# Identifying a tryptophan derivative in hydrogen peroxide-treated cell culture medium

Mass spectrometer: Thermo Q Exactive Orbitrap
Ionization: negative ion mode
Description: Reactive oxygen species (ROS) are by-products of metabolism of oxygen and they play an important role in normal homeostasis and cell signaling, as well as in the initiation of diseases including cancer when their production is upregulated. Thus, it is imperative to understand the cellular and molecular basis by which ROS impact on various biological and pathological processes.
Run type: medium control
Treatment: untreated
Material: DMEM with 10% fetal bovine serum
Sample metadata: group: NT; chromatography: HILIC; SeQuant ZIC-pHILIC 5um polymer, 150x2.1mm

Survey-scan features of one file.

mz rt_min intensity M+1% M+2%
606.076 11.97 5.2e5 - -
607.073 12.00 6.8e5 19 4
258.038 12.04 3.8e5 5 -
117.018 12.06 3.0e6 4 1
147.029 12.08 5.3e6 5 1
129.018 12.08 6.1e5 5 -
341.109 12.11 3.0e5 13 -
168.990 12.13 4.3e5 3 -
190.017 12.24 8.8e5 6 4
115.043 12.24 6.0e5 3 -
194.024 12.24 4.1e5 2 4
112.039 12.27 1.3e6 4 1
208.934 12.29 2.7e5 3 -
154.946 12.31 3.5e5 - -
232.924 12.31 2.3e5 - -
76.969 12.40 2.7e5 - -
145.013 12.42 4.7e6 5 1
101.023 12.42 1.4e6 4 -
166.053 12.42 3.0e5 - -
95.979 12.42 2.8e5 - -
172.957 12.53 2.1e6 - -
235.953 12.58 3.4e5 - -
103.003 12.63 2.9e5 - -
355.041 12.63 2.7e5 10 -
333.059 12.65 9.5e6 10 2
259.022 12.65 4.3e5 6 -
106.040 12.69 3.1e6 5 -
107.035 12.69 1.1e6 - -
109.040 12.69 4.4e5 - -
132.056 12.69 3.0e5 - -
145.051 12.69 2.8e5 - -
131.035 12.69 2.4e5 - -
163.062 12.69 2.3e5 7 -
236.988 12.77 4.3e5 4 3
314.966 12.79 2.5e5 - -
133.041 12.81 3.9e5 5 -
133.013 12.86 3.9e7 5 1
115.003 12.86 2.8e6 4 1
137.027 12.86 1.2e6 - -
89.023 12.86 1.0e6 - -
145.051 12.86 2.7e5 9 -
216.928 12.97 2.5e5 - -
168.990 13.07 8.5e5 3 -
566.046 13.14 2.3e6 14 2
565.049 13.14 1.9e6 - -
254.913 13.14 1.8e6 - -
96.968 13.16 9.7e6 - -
179.055 13.16 5.8e6 6 1
194.946 13.16 2.9e6 - -
174.946 13.16 1.4e6 - -
277.033 13.16 1.3e6 6 2
176.935 13.16 1.1e6 - -
236.902 13.16 2.7e5 - -
78.958 13.18 1.4e6 - -
292.924 13.18 3.5e5 - -
334.880 13.18 2.9e5 5 -
314.880 13.23 4.0e5 - -
189.051 13.27 2.7e5 9 12
190.048 13.29 2.9e5 - -
176.032 13.50 1.2e6 5 1
259.022 13.50 9.5e5 5 2
175.035 13.50 9.2e5 6 6
133.026 13.50 6.2e5 3 -
132.029 13.50 4.6e5 4 4
252.924 13.73 5.2e5 - -
270.925 13.98 6.5e5 - -
348.903 13.98 3.1e5 13 12
106.040 14.15 3.1e6 - -
305.567 14.15 9.4e5 7 7
306.066 14.15 7.1e5 20 -
109.040 14.15 4.4e5 4 -
145.051 14.15 2.7e5 - -
612.143 14.18 1.6e6 - -
613.140 14.18 1.2e6 26 6
611.146 14.18 5.0e5 - -
305.069 14.18 4.0e5 - -
83.024 14.18 3.8e5 - -
107.035 14.25 1.1e6 - -
132.056 14.25 2.7e5 - -
131.035 14.25 2.6e5 5 9
252.915 14.32 2.5e5 - -
166.974 14.36 6.3e5 3 -
270.925 14.36 5.7e5 - -
194.936 14.36 4.4e5 - -
348.903 14.36 2.3e5 13 11
264.942 14.38 8.3e5 3 4
88.987 14.45 9.0e5 2 -
96.976 14.56 6.1e5 - -
216.909 14.61 1.3e6 - -
118.941 14.61 7.5e5 - -
314.877 14.61 2.4e5 - -
96.959 14.63 5.5e7 0 5
194.927 14.63 2.5e7 0 8
97.958 14.63 3.8e5 - -
176.916 14.65 2.8e5 - -
195.926 14.67 3.4e5 - -
173.008 14.76 1.0e6 7 1
96.942 14.76 3.3e5 - -
174.937 14.78 1.0e6 - -
129.018 14.78 3.5e5 4 -
194.936 14.81 3.1e5 - -
270.925 14.85 6.7e5 - -
348.903 14.85 2.3e5 14 12
174.946 15.03 3.2e5 - -
191.019 15.38 2.3e6 - -
106.040 16.24 7.4e5 - -
107.035 16.24 2.6e5 - -
116.927 17.28 3.8e5 - -
194.905 17.30 4.4e5 - -
194.905 18.11 5.9e5 - -
116.927 18.11 5.0e5 - -
106.040 18.53 1.6e6 4 1
112.936 18.53 5.4e5 - -
107.035 18.53 5.4e5 4 -
109.040 18.53 2.6e5 4 -
94.992 18.60 2.7e5 - -
154.946 18.97 2.4e5 - -
145.097 19.01 1.1e6 5 -
153.111 19.08 2.5e5 - -
74.993 19.33 2.4e5 - -
172.957 19.97 1.5e6 - -
173.104 20.01 1.2e6 6 -
183.112 20.10 1.1e6 - -
235.953 20.24 2.8e5 - -
106.040 21.70 2.6e5 4 -
90.970 22.95 8.6e5 - -
106.040 23.08 5.6e5 - -
106.040 23.80 6.2e5 4 1
94.992 24.19 1.0e6 - -
146.965 24.19 2.7e5 - -
156.942 24.34 3.0e5 - -
101.003 24.47 3.2e5 - -
185.971 24.50 3.0e5 - -
188.987 24.50 2.5e5 - -
122.942 24.50 2.3e5 - -
188.891 24.54 3.4e5 - -
294.811 24.54 3.4e5 - -
96.987 24.57 2.4e6 - -
162.921 24.57 8.4e5 - -
189.942 24.57 8.3e5 - -
228.868 24.57 6.7e5 - -
145.978 24.57 3.8e5 - -
432.370 24.57 3.2e5 - -
334.784 24.57 2.6e5 - -
84.990 24.57 2.5e5 - -
124.971 24.57 2.4e5 - -
206.949 24.60 8.0e6 - -
80.011 24.60 4.6e6 3 -
665.780 24.60 1.8e6 10 -
100.000 24.60 1.5e6 - -
162.996 24.60 7.9e5 - -
228.994 24.60 6.4e5 - -
652.791 24.60 4.9e5 - -
101.003 24.60 4.4e5 - -
294.995 24.60 3.7e5 - -
588.843 24.60 3.5e5 - -
401.012 24.60 3.4e5 - -
100.966 24.60 3.4e5 - -
246.942 24.60 3.3e5 - -
188.985 24.60 3.3e5 - -
335.006 24.60 2.8e5 - -
387.879 24.60 2.6e5 - -
580.313 24.60 2.6e5 71 -
400.718 24.60 2.2e5 - -
166.956 24.64 2.0e7 2 -
184.967 24.64 1.1e7 - -
272.922 24.64 8.2e6 3 2
484.851 24.64 6.2e6 7 3
378.886 24.64 6.0e6 5 1
312.914 24.64 5.2e6 4 3
140.977 24.64 5.0e6 - -
314.900 24.64 3.5e6 4 -
440.886 24.64 3.0e6 6 5
559.815 24.64 2.4e6 - -
462.869 24.64 2.3e6 7 -
348.388 24.64 2.3e6 53 -
368.384 24.64 2.2e6 47 -
401.370 24.64 2.0e6 - -
420.878 24.64 2.0e6 - -
473.860 24.64 1.8e6 6 -
367.895 24.64 1.4e6 - -
685.776 24.64 1.2e6 18 -
526.842 24.64 1.2e6 9 -
250.940 24.64 1.1e6 - -
295.405 24.64 1.1e6 - -
590.816 24.64 1.0e6 7 -
451.878 24.64 1.0e6 - -
409.887 24.64 1.0e6 - -
771.745 24.64 9.1e5 13 -
537.833 24.64 7.0e5 - -
557.843 24.64 6.7e5 11 -
524.869 24.64 6.3e5 - -
493.869 24.64 5.8e5 - -
621.816 24.64 5.7e5 - -
161.975 24.64 5.1e5 - -
652.816 24.64 4.8e5 - -
599.834 24.64 4.6e5 - -
663.808 24.64 4.2e5 - -
630.834 24.64 4.1e5 - -
535.861 24.64 4.0e5 - -
